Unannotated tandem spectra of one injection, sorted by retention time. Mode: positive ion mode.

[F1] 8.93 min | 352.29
184.07 / 999; 264.27 / 926; 265.27 / 217; 295.29 / 135
123.12 / 132; 111.07 / 126; 197.02 / 116; 140.07 / 112
125.00 / 109; 95.09 / 107; 132.09 / 103; 296.29 / 101
127.09 / 99; 158.97 / 99; 240.92 / 99; 257.26 / 95
113.08 / 92; 151.78 / 90; 350.26 / 90; 194.19 / 86
350.18 / 86; 212.15 / 84

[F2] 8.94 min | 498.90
158.96 / 999; 226.95 / 646; 90.97 / 541; 300.89 / 390
251.96 / 360; 293.10 / 308; 496.54 / 300; 392.82 / 293
420.81 / 278; 497.36 / 248; 234.09 / 240; 322.87 / 218
324.87 / 195; 460.82 / 165; 195.87 / 158; 481.38 / 113
165.13 / 45; 259.27 / 45

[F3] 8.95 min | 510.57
510.56 / 999; 306.98 / 407; 406.44 / 383; 487.29 / 354
282.31 / 343; 508.38 / 331; 282.28 / 296; 338.37 / 296
508.54 / 296; 442.82 / 285; 492.54 / 285; 294.14 / 279
330.25 / 279; 184.07 / 273; 258.28 / 273; 254.28 / 267
362.85 / 267; 508.35 / 250; 253.15 / 238; 404.84 / 238
407.83 / 238; 244.89 / 226

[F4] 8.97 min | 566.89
226.95 / 999; 362.93 / 196; 312.33 / 188; 565.29 / 179
412.82 / 176; 90.97 / 167; 565.05 / 167; 340.91 / 161
417.31 / 161; 208.94 / 158; 279.12 / 155; 381.92 / 146
158.96 / 144; 300.88 / 144; 521.24 / 144; 565.39 / 144
530.84 / 135; 298.93 / 132; 200.96 / 120; 391.86 / 117
227.96 / 114; 293.18 / 111

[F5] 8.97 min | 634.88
226.95 / 999; 158.97 / 393; 362.93 / 368; 633.34 / 296
244.95 / 227; 521.23 / 206; 337.12 / 202; 598.40 / 202
227.95 / 195; 235.14 / 191; 480.83 / 191; 632.45 / 191
319.23 / 184; 312.88 / 180; 316.89 / 177; 633.14 / 170
162.94 / 166; 569.17 / 166; 447.36 / 162; 451.15 / 159
333.29 / 148; 349.14 / 148

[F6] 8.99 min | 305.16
305.16 / 999; 212.24 / 404; 278.15 / 313; 91.80 / 114

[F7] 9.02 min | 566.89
226.95 / 999; 158.96 / 342; 322.88 / 190; 514.83 / 174
413.84 / 160; 272.93 / 149; 386.83 / 146; 291.95 / 144
563.42 / 144; 230.93 / 130; 329.16 / 127; 506.80 / 127
565.15 / 127; 345.14 / 124; 507.31 / 124; 375.34 / 119
462.85 / 119; 162.04 / 116; 542.48 / 116; 226.99 / 105
294.95 / 102; 254.90 / 91

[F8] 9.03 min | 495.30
495.30 / 999; 158.96 / 230; 220.94 / 175; 385.25 / 142
298.89 / 140; 371.16 / 133; 194.94 / 126; 172.12 / 112
244.27 / 112; 153.06 / 109; 384.84 / 109; 222.94 / 100
377.13 / 98; 333.16 / 93; 182.06 / 91; 322.87 / 86
495.55 / 86; 310.90 / 75; 400.86 / 68; 230.37 / 58
489.35 / 56; 298.32 / 44

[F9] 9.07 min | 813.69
184.07 / 999; 185.08 / 206; 208.00 / 172; 810.59 / 131
125.00 / 99; 226.95 / 85; 725.55 / 76; 336.94 / 70
811.62 / 62; 404.92 / 60; 294.94 / 54; 339.29 / 54
641.27 / 54; 342.31 / 53; 744.59 / 53; 719.89 / 51
751.53 / 51; 186.09 / 50; 764.50 / 50; 474.95 / 49
425.22 / 48; 158.95 / 48

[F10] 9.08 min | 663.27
643.30 / 999; 621.32 / 704; 622.33 / 589; 663.29 / 468
382.36 / 429; 402.86 / 410; 661.49 / 403; 335.18 / 391
617.99 / 378; 334.90 / 371; 623.31 / 371; 644.31 / 371
249.19 / 365; 560.82 / 365; 663.37 / 359; 519.82 / 352
226.95 / 346; 458.86 / 333; 660.28 / 327; 329.15 / 320
565.27 / 314; 596.79 / 314

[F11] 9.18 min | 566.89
226.95 / 999; 158.96 / 181; 159.97 / 168; 300.90 / 163
217.11 / 158; 162.05 / 148; 395.22 / 146; 90.98 / 133
211.10 / 133; 404.24 / 133; 104.11 / 113; 448.39 / 108
567.27 / 103; 284.21 / 100; 488.84 / 98; 390.86 / 95
224.93 / 93; 325.15 / 93; 228.52 / 90; 227.96 / 83
179.11 / 80; 208.94 / 75

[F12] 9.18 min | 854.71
184.08 / 999; 854.71 / 129; 852.68 / 113; 784.57 / 111
782.56 / 106; 226.95 / 93; 706.70 / 87; 229.20 / 84
626.77 / 80; 704.23 / 77; 851.68 / 76; 287.13 / 75
741.75 / 75; 430.92 / 73; 517.42 / 72; 737.56 / 71
852.61 / 70; 242.92 / 69; 670.82 / 69; 854.50 / 67
791.59 / 66; 185.08 / 65

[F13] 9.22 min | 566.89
226.95 / 999; 158.96 / 754; 322.87 / 370; 151.07 / 267
294.94 / 252; 173.03 / 230; 278.89 / 223; 184.07 / 201
398.86 / 198; 294.87 / 194; 533.47 / 176; 548.82 / 172
228.95 / 161; 293.18 / 161; 550.38 / 146; 492.39 / 139
565.29 / 139; 471.81 / 135; 363.11 / 128; 390.86 / 124
542.51 / 113; 565.32 / 99

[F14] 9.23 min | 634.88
226.95 / 999; 228.96 / 405; 357.35 / 299; 159.97 / 202
382.93 / 202; 249.16 / 186; 438.50 / 173; 633.34 / 173
200.95 / 166; 547.27 / 163; 268.11 / 156; 496.84 / 153
274.18 / 149; 598.90 / 149; 158.97 / 143; 434.89 / 136
574.80 / 133; 598.83 / 133; 351.35 / 126; 458.85 / 123
538.74 / 113; 227.95 / 100

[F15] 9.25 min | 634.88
226.95 / 999; 362.94 / 476; 294.94 / 458; 158.97 / 454
549.18 / 288; 434.96 / 262; 150.13 / 257; 458.86 / 240
227.96 / 231; 575.36 / 201; 586.82 / 201; 634.53 / 179
578.33 / 170; 628.61 / 170; 632.71 / 170; 587.85 / 166
481.83 / 161; 301.15 / 157; 433.03 / 153; 390.87 / 148
430.85 / 148; 229.08 / 140

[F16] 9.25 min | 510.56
510.56 / 999; 459.21 / 180; 492.56 / 171; 476.29 / 164
107.98 / 142; 254.28 / 140; 240.28 / 137; 257.08 / 128
283.33 / 125; 404.80 / 125; 174.10 / 123; 164.09 / 120
510.31 / 118; 297.34 / 113; 206.08 / 111; 510.78 / 111
310.33 / 106; 308.91 / 104; 321.21 / 104; 376.10 / 104
277.14 / 101; 253.06 / 96

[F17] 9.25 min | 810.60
184.07 / 999; 810.61 / 209; 208.00 / 193; 808.60 / 96
614.81 / 80; 627.54 / 75; 184.10 / 65; 227.95 / 63
502.26 / 63; 721.24 / 62; 741.58 / 61; 265.96 / 60
625.54 / 57; 711.73 / 57; 766.48 / 57; 184.52 / 56
200.95 / 56; 336.93 / 56; 742.59 / 56; 627.32 / 55
628.55 / 54; 742.57 / 54

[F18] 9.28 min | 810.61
184.07 / 999; 208.00 / 131; 808.59 / 87; 794.55 / 83
628.54 / 81; 361.28 / 79; 226.95 / 75; 125.14 / 73
528.27 / 73; 400.90 / 69; 749.49 / 69; 268.95 / 68
120.96 / 67; 810.60 / 67; 810.49 / 66; 592.83 / 65
655.77 / 63; 807.60 / 60; 201.95 / 59; 618.81 / 59
185.08 / 58; 671.43 / 58

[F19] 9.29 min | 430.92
158.97 / 999; 311.30 / 365; 429.33 / 244; 300.88 / 225
226.95 / 185; 278.92 / 171; 285.09 / 154; 162.94 / 152
158.99 / 123; 164.15 / 115; 431.26 / 109; 176.98 / 93
372.16 / 93; 413.30 / 90; 403.33 / 87; 323.87 / 76
385.31 / 65; 311.69 / 42; 312.03 / 31; 233.91 / 22

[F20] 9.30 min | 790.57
184.07 / 999; 605.56 / 399; 606.56 / 274; 790.57 / 256
603.53 / 219; 725.56 / 211; 430.92 / 205; 731.49 / 205
606.60 / 164; 226.96 / 154; 666.49 / 141; 737.59 / 135
135.00 / 127; 624.48 / 127; 786.61 / 127; 243.94 / 121
732.52 / 121; 735.55 / 117; 312.03 / 115; 389.22 / 113
639.26 / 113; 564.24 / 111

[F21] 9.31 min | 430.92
158.96 / 999; 226.95 / 437; 90.97 / 201; 311.31 / 197
327.12 / 185; 431.31 / 180; 159.97 / 177; 176.98 / 177
313.30 / 165; 431.27 / 165; 300.88 / 160; 371.18 / 144
340.88 / 140; 323.86 / 132; 400.20 / 104; 322.89 / 84
159.43 / 64; 242.39 / 60; 116.00 / 24; 217.34 / 24

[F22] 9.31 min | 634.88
226.95 / 999; 362.93 / 578; 430.92 / 456; 294.94 / 381
430.99 / 311; 592.83 / 263; 114.10 / 260; 208.58 / 248
384.88 / 248; 158.96 / 236; 600.87 / 232; 230.93 / 220
527.85 / 216; 134.02 / 212; 228.96 / 197; 488.84 / 197
500.15 / 197; 271.05 / 189; 336.94 / 185; 482.54 / 177
284.23 / 169; 418.88 / 169

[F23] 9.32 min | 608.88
200.95 / 999; 226.95 / 312; 227.96 / 280; 158.97 / 267
538.31 / 249; 270.97 / 240; 135.00 / 235; 576.82 / 235
197.97 / 221; 331.19 / 221; 504.32 / 217; 552.22 / 217
241.92 / 212; 56.55 / 199; 148.03 / 199; 240.93 / 199
265.96 / 199; 336.93 / 199; 549.23 / 199; 261.23 / 194
584.77 / 194; 146.99 / 190

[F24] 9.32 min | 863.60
794.60 / 999; 859.60 / 751; 727.57 / 726; 795.60 / 644
135.00 / 553; 226.96 / 503; 184.08 / 487; 795.54 / 471
369.35 / 462; 520.50 / 438; 844.60 / 413; 200.95 / 396
735.56 / 396; 735.52 / 388; 776.74 / 388; 362.93 / 380
684.82 / 380; 604.80 / 355; 794.74 / 355; 834.57 / 355
563.29 / 347; 738.57 / 347

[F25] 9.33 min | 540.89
200.96 / 999; 336.93 / 876; 268.94 / 505; 201.04 / 366
451.49 / 319; 338.93 / 314; 265.97 / 299; 336.19 / 242
483.44 / 227; 405.93 / 216; 337.94 / 211; 226.95 / 206
515.21 / 206; 313.18 / 201; 337.91 / 196; 476.20 / 196
270.98 / 190; 268.96 / 185; 446.90 / 185; 537.63 / 185
457.28 / 165; 538.40 / 160

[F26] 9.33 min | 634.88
226.95 / 999; 158.96 / 322; 362.93 / 320; 430.91 / 206
235.13 / 159; 271.23 / 147; 381.31 / 145; 332.94 / 136
482.52 / 134; 179.06 / 120; 191.03 / 118; 218.92 / 118
291.25 / 116; 90.98 / 113; 420.83 / 109; 298.89 / 104
294.94 / 100; 505.36 / 95; 521.61 / 95; 580.82 / 95
632.39 / 95; 336.93 / 91

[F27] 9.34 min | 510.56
510.56 / 999; 142.94 / 455; 254.28 / 324; 282.32 / 266
492.55 / 223; 398.88 / 159; 508.42 / 148; 480.82 / 145
255.25 / 139; 494.55 / 136; 508.58 / 130; 111.11 / 127
255.29 / 127; 493.48 / 127; 274.91 / 125; 319.21 / 125
200.93 / 119; 375.24 / 119; 351.85 / 116; 510.41 / 116
142.96 / 110; 293.21 / 104

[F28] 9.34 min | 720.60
361.27 / 999; 184.07 / 884; 720.59 / 634; 364.26 / 500
583.51 / 345; 718.58 / 345; 242.93 / 325; 234.90 / 301
339.31 / 290; 365.16 / 285; 447.91 / 254; 516.88 / 254
559.84 / 254; 621.68 / 254; 381.30 / 246; 447.88 / 246
227.96 / 222; 594.27 / 222; 650.43 / 222; 447.22 / 218
379.93 / 214; 582.89 / 210

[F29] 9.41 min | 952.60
885.62 / 999; 884.61 / 918; 907.60 / 314; 906.61 / 270
818.77 / 223; 886.62 / 214; 885.72 / 210; 906.59 / 179
566.90 / 176; 542.94 / 166; 497.32 / 160; 472.92 / 154
594.09 / 154; 242.92 / 148; 413.27 / 148; 907.65 / 148
406.96 / 141; 795.61 / 141; 887.60 / 141; 336.94 / 135
353.05 / 135; 754.56 / 135

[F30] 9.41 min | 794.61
184.07 / 999; 794.60 / 662; 735.54 / 319; 725.57 / 248
792.60 / 228; 736.53 / 211; 226.95 / 161; 726.55 / 161
794.49 / 155; 125.00 / 151; 794.51 / 147; 737.53 / 145
734.53 / 136; 590.53 / 134; 158.96 / 132; 666.49 / 130
596.00 / 128; 606.57 / 124; 504.88 / 122; 179.98 / 120
185.08 / 120; 294.94 / 114

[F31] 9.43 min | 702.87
184.08 / 999; 226.95 / 676; 362.93 / 213; 430.91 / 131
158.97 / 128; 185.08 / 124; 294.94 / 122; 504.30 / 92
450.87 / 89; 530.81 / 76; 339.28 / 75; 244.97 / 74
311.25 / 74; 186.08 / 71; 629.88 / 70; 223.10 / 68
465.27 / 68; 361.99 / 66; 364.93 / 64; 438.21 / 62
230.93 / 60; 336.93 / 59

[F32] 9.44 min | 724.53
361.27 / 999; 362.28 / 538; 365.27 / 509; 724.53 / 402
364.26 / 399; 184.08 / 362; 720.58 / 362; 583.51 / 355
721.60 / 326; 363.28 / 274; 584.51 / 267; 172.13 / 220
382.30 / 220; 522.62 / 216; 226.95 / 212; 392.29 / 212
310.91 / 209; 485.29 / 209; 330.29 / 201; 282.18 / 198
438.30 / 198; 340.28 / 194

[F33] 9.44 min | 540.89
200.95 / 999; 497.28 / 558; 135.00 / 376; 287.16 / 353
538.80 / 347; 247.18 / 341; 203.00 / 323; 253.14 / 317
107.97 / 306; 441.31 / 300; 265.17 / 294; 270.98 / 288
129.99 / 282; 226.95 / 282; 180.07 / 276; 300.87 / 270
430.85 / 264; 320.87 / 259; 298.91 / 253; 367.16 / 247
336.93 / 241; 265.96 / 235

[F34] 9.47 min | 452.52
452.52 / 999; 233.23 / 168; 307.15 / 145; 301.14 / 131
300.89 / 116; 291.11 / 113; 228.27 / 104; 256.30 / 102
385.19 / 102; 230.92 / 100; 413.28 / 100; 240.91 / 95
452.22 / 88; 127.11 / 82; 452.88 / 75; 452.77 / 50

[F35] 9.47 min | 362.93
226.95 / 999; 363.25 / 845; 158.97 / 496; 193.00 / 463
305.17 / 429; 98.99 / 396; 227.03 / 396; 363.18 / 335
90.98 / 329; 289.11 / 329; 242.05 / 322; 250.86 / 322
319.13 / 302; 278.90 / 255; 162.94 / 248; 232.05 / 228
300.88 / 221; 335.21 / 201; 233.06 / 181; 324.87 / 148

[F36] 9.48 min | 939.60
939.60 / 999; 474.94 / 572; 806.22 / 572; 745.34 / 512
754.80 / 495; 242.93 / 470; 495.85 / 461; 837.71 / 461
489.89 / 452; 723.53 / 444; 735.29 / 444; 370.97 / 435
760.79 / 435; 870.80 / 427; 937.59 / 427; 806.72 / 418
336.93 / 410; 811.70 / 410; 326.08 / 393; 382.30 / 393
472.90 / 393; 72.96 / 376

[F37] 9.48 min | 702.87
184.07 / 999; 226.95 / 760; 158.96 / 292; 362.92 / 280
294.94 / 168; 430.92 / 134; 339.29 / 119; 185.08 / 99
422.86 / 97; 431.92 / 97; 104.10 / 94; 337.27 / 94
573.46 / 90; 641.82 / 90; 200.96 / 86; 127.15 / 83
563.54 / 83; 279.27 / 79; 567.16 / 75; 216.93 / 74
385.05 / 74; 480.83 / 74

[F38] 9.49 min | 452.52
452.52 / 999; 452.22 / 137; 264.27 / 131; 129.99 / 121
140.14 / 118; 240.04 / 112; 265.97 / 104; 135.01 / 102
180.98 / 98; 190.12 / 96; 304.86 / 90; 357.26 / 90
413.26 / 90; 174.95 / 88; 385.16 / 88; 386.18 / 84
449.23 / 84; 353.20 / 82; 330.23 / 74; 242.93 / 67
449.46 / 65; 452.68 / 65

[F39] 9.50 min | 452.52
452.52 / 999; 162.94 / 172; 159.05 / 162; 140.14 / 157
180.08 / 157; 158.97 / 130; 396.19 / 130; 343.23 / 125
237.11 / 120; 413.25 / 120; 137.13 / 115; 204.93 / 112
300.88 / 110; 135.00 / 107; 240.92 / 102; 435.21 / 100
256.30 / 92; 284.84 / 90; 233.02 / 82; 277.10 / 62
305.17 / 40; 215.60 / 27

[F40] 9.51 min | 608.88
200.95 / 999; 158.96 / 368; 362.86 / 272; 226.96 / 264
606.41 / 264; 545.80 / 260; 129.99 / 228; 249.16 / 228
588.90 / 220; 606.72 / 220; 336.92 / 216; 266.94 / 208
270.98 / 208; 190.94 / 200; 362.93 / 200; 606.76 / 196
336.13 / 188; 520.82 / 184; 534.87 / 180; 201.96 / 176
590.60 / 176; 325.12 / 168

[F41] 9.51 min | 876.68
817.62 / 999; 184.08 / 850; 874.65 / 579; 265.96 / 441
876.69 / 404; 536.82 / 340; 817.67 / 335; 673.99 / 319
146.99 / 313; 696.79 / 313; 198.96 / 298; 706.76 / 292
378.90 / 287; 819.62 / 287; 749.54 / 282; 755.29 / 282
226.95 / 271; 333.95 / 271; 498.90 / 260; 268.97 / 250
301.15 / 250; 695.64 / 250

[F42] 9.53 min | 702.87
184.07 / 999; 226.95 / 627; 362.93 / 302; 185.08 / 256
563.54 / 160; 294.94 / 130; 340.29 / 117; 281.28 / 111
141.11 / 95; 279.26 / 93; 158.96 / 83; 599.24 / 82
364.94 / 79; 339.30 / 77; 640.50 / 77; 363.94 / 76
125.00 / 73; 228.95 / 73; 227.96 / 71; 339.28 / 70
226.72 / 67; 669.47 / 67

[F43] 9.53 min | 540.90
200.95 / 999; 135.00 / 422; 231.15 / 242; 283.96 / 235
507.80 / 231; 496.80 / 202; 101.06 / 195; 197.98 / 195
158.96 / 191; 227.95 / 180; 435.41 / 176; 537.62 / 176
340.87 / 169; 404.84 / 154; 503.48 / 154; 312.86 / 151
539.30 / 151; 271.98 / 147; 129.99 / 143; 208.94 / 140
381.29 / 140; 302.88 / 136

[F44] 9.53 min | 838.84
430.91 / 999; 184.07 / 815; 362.93 / 753; 226.95 / 673
835.66 / 638; 769.61 / 368; 836.67 / 364; 277.52 / 316
777.61 / 302; 209.08 / 250; 431.95 / 246; 432.95 / 246
208.00 / 239; 710.54 / 239; 768.61 / 239; 768.52 / 225
185.07 / 215; 465.23 / 212; 523.63 / 208; 243.06 / 205
634.88 / 205; 498.91 / 201

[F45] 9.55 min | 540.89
200.95 / 999; 538.58 / 320; 464.21 / 293; 226.96 / 282
265.96 / 241; 135.01 / 208; 259.13 / 208; 181.07 / 200
271.11 / 200; 502.48 / 197; 237.11 / 193; 270.97 / 193
497.27 / 175; 437.26 / 167; 538.62 / 160; 539.15 / 160
540.56 / 156; 112.96 / 152; 279.13 / 141; 473.33 / 137
506.85 / 134; 192.14 / 126

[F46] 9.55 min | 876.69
184.07 / 999; 876.69 / 689; 185.09 / 473; 226.95 / 461
499.93 / 438; 818.61 / 421; 817.62 / 403; 430.91 / 397
316.01 / 356; 243.95 / 350; 738.79 / 345; 824.64 / 339
556.84 / 333; 661.24 / 333; 683.52 / 333; 741.04 / 333
272.16 / 315; 734.76 / 315; 792.88 / 315; 612.78 / 310
379.92 / 304; 874.64 / 298

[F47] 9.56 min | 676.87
184.07 / 999; 404.92 / 518; 311.26 / 466; 336.93 / 445
226.95 / 414; 540.91 / 373; 472.90 / 347; 642.40 / 321
446.98 / 310; 185.08 / 295; 200.96 / 285; 406.96 / 285
305.17 / 269; 674.26 / 259; 270.98 / 254; 469.91 / 254
528.85 / 248; 676.63 / 248; 313.26 / 243; 381.20 / 238
496.85 / 238; 604.80 / 233

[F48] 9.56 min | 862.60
794.61 / 999; 796.61 / 513; 226.96 / 469; 543.50 / 397
277.18 / 386; 160.98 / 370; 329.16 / 370; 129.99 / 359
412.26 / 359; 184.08 / 353; 725.55 / 353; 794.51 / 353
294.95 / 337; 520.67 / 337; 794.86 / 337; 568.89 / 320
441.29 / 315; 505.34 / 315; 791.56 / 315; 391.27 / 309
610.90 / 309; 705.78 / 309

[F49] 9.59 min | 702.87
184.07 / 999; 226.95 / 629; 362.94 / 232; 430.92 / 171
294.95 / 134; 200.95 / 129; 227.96 / 97; 191.07 / 82
243.93 / 81; 439.21 / 77; 364.27 / 74; 499.28 / 68
536.27 / 68; 541.80 / 65; 561.53 / 63; 228.96 / 62
158.96 / 60; 538.86 / 57; 164.00 / 55; 364.90 / 53
404.94 / 53; 543.01 / 53

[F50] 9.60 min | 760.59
184.07 / 999; 352.89 / 200; 760.58 / 167; 606.81 / 145
158.96 / 139; 155.02 / 137; 757.57 / 128; 226.95 / 126
638.46 / 124; 140.96 / 122; 684.52 / 122; 68.74 / 118
404.92 / 118; 427.23 / 118; 339.29 / 114; 485.86 / 114
542.78 / 114; 197.98 / 112; 420.88 / 108; 336.94 / 104
353.92 / 104; 634.83 / 104

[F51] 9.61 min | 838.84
226.95 / 999; 430.92 / 984; 184.08 / 744; 362.93 / 711
768.59 / 600; 835.65 / 451; 836.66 / 351; 498.91 / 336
208.00 / 327; 402.94 / 327; 769.58 / 307; 431.91 / 303
836.54 / 303; 750.81 / 283; 652.63 / 279; 699.53 / 264
742.58 / 264; 770.57 / 264; 770.62 / 255; 778.58 / 255
294.95 / 250; 362.27 / 250

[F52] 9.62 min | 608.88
200.95 / 999; 131.07 / 215; 123.04 / 211; 399.07 / 211
135.00 / 198; 270.99 / 174; 179.10 / 167; 428.28 / 164
569.47 / 164; 271.93 / 157; 202.95 / 153; 325.22 / 153
330.89 / 153; 201.96 / 147; 391.90 / 147; 268.95 / 140
310.93 / 140; 497.87 / 136; 458.12 / 133; 226.95 / 130
174.96 / 126; 266.00 / 126

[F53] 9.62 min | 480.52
480.51 / 999; 256.27 / 110; 197.08 / 97; 158.97 / 96
162.94 / 93; 365.14 / 93; 389.80 / 91; 222.92 / 90
365.20 / 87; 340.35 / 85; 322.87 / 78; 441.31 / 75
480.25 / 72; 296.29 / 68; 276.93 / 66; 244.98 / 65
254.29 / 65; 478.55 / 65; 164.94 / 62; 441.28 / 62
132.98 / 60; 163.15 / 59

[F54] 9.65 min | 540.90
200.95 / 999; 135.00 / 514; 158.96 / 366; 538.59 / 265
201.96 / 252; 290.03 / 205; 539.26 / 205; 197.08 / 192
209.08 / 186; 322.89 / 186; 230.93 / 180; 226.94 / 173
77.47 / 161; 307.96 / 154; 222.91 / 148; 337.93 / 145
355.16 / 139; 197.98 / 135; 503.50 / 129; 255.11 / 126
399.88 / 120; 505.29 / 120

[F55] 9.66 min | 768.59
184.08 / 999; 768.59 / 494; 226.96 / 347; 710.52 / 330
362.93 / 280; 146.98 / 211; 766.59 / 199; 294.95 / 185
768.50 / 171; 709.52 / 160; 431.92 / 123; 627.54 / 121
730.48 / 119; 157.13 / 116; 618.78 / 110; 698.98 / 108
712.54 / 108; 727.29 / 108; 165.09 / 104; 267.98 / 102
286.32 / 102; 129.99 / 99

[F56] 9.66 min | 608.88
200.95 / 999; 226.95 / 398; 268.94 / 269; 336.92 / 269
158.97 / 245; 270.98 / 217; 310.93 / 170; 337.95 / 165
280.27 / 145; 541.29 / 134; 578.79 / 132; 243.94 / 129
255.23 / 129; 337.01 / 129; 228.95 / 124; 588.80 / 119
345.18 / 116; 295.16 / 114; 431.87 / 114; 597.49 / 114
413.25 / 108; 405.11 / 98

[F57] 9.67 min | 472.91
135.00 / 999; 200.95 / 393; 301.15 / 333; 271.01 / 311
158.96 / 300; 90.98 / 279; 239.06 / 279; 381.24 / 279
158.06 / 251; 308.92 / 251; 322.87 / 246; 471.21 / 246
330.88 / 240; 271.12 / 224; 141.01 / 218; 361.18 / 213
232.90 / 202; 312.88 / 180; 470.39 / 169; 471.38 / 158
341.16 / 136; 248.75 / 115

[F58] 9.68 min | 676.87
200.95 / 999; 184.07 / 714; 336.93 / 523; 311.26 / 285
158.97 / 267; 525.35 / 212; 404.93 / 167; 426.83 / 152
226.95 / 149; 265.97 / 149; 289.89 / 146; 452.84 / 141
673.46 / 141; 201.96 / 139; 268.93 / 139; 270.98 / 139
572.86 / 139; 280.26 / 136; 381.15 / 131; 453.52 / 131
296.99 / 128; 567.12 / 128

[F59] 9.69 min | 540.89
200.95 / 999; 135.00 / 714; 322.87 / 468; 502.50 / 450
201.95 / 428; 537.61 / 321; 327.14 / 299; 226.95 / 281
162.05 / 263; 203.01 / 263; 362.87 / 259; 158.97 / 250
139.15 / 236; 265.14 / 223; 426.36 / 219; 503.50 / 214
292.90 / 210; 488.85 / 205; 228.24 / 196; 286.88 / 196
129.99 / 187; 378.92 / 187

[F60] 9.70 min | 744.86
184.07 / 999; 336.93 / 336; 200.96 / 174; 158.96 / 157
164.01 / 136; 703.46 / 127; 266.97 / 121; 265.97 / 114
375.94 / 98; 683.49 / 93; 146.00 / 91; 226.95 / 89
388.88 / 89; 219.18 / 88; 270.97 / 88; 404.92 / 88
704.48 / 88; 125.00 / 84; 684.50 / 83; 95.09 / 81
741.55 / 81; 601.53 / 79

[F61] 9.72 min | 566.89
226.95 / 999; 158.96 / 491; 90.98 / 108; 341.88 / 108
565.37 / 105; 366.91 / 100; 135.00 / 90; 429.32 / 90
159.97 / 87; 211.03 / 87; 297.00 / 87; 162.94 / 86
390.84 / 82; 564.39 / 81; 294.94 / 73; 433.34 / 71
192.07 / 69; 408.88 / 69; 227.96 / 68; 566.60 / 68
527.31 / 66; 140.98 / 65

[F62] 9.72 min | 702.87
226.95 / 999; 184.07 / 604; 362.93 / 310; 294.94 / 228
430.92 / 156; 699.03 / 147; 158.96 / 131; 185.09 / 122
227.95 / 122; 561.53 / 117; 311.26 / 106; 312.26 / 100
560.30 / 100; 211.96 / 99; 588.81 / 95; 229.63 / 93
685.61 / 93; 431.92 / 86; 498.92 / 86; 253.10 / 82
300.98 / 82; 503.87 / 82

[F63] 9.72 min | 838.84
430.92 / 999; 362.93 / 808; 184.07 / 502; 226.95 / 473
835.67 / 269; 294.94 / 251; 363.02 / 237; 498.90 / 231
431.92 / 222; 768.59 / 217; 836.69 / 208; 158.98 / 205
376.89 / 202; 210.00 / 196; 226.92 / 188; 633.77 / 185
313.27 / 182; 146.98 / 179; 227.96 / 179; 364.94 / 170
836.64 / 170; 363.94 / 167

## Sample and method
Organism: Homo sapiens
Mass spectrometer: maXis
Study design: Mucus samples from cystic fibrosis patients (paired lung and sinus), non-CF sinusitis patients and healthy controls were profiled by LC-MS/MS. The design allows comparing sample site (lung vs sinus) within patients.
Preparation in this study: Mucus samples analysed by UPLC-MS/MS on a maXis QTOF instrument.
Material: lung mucus (sputum)
Project: CF sinusitis samples
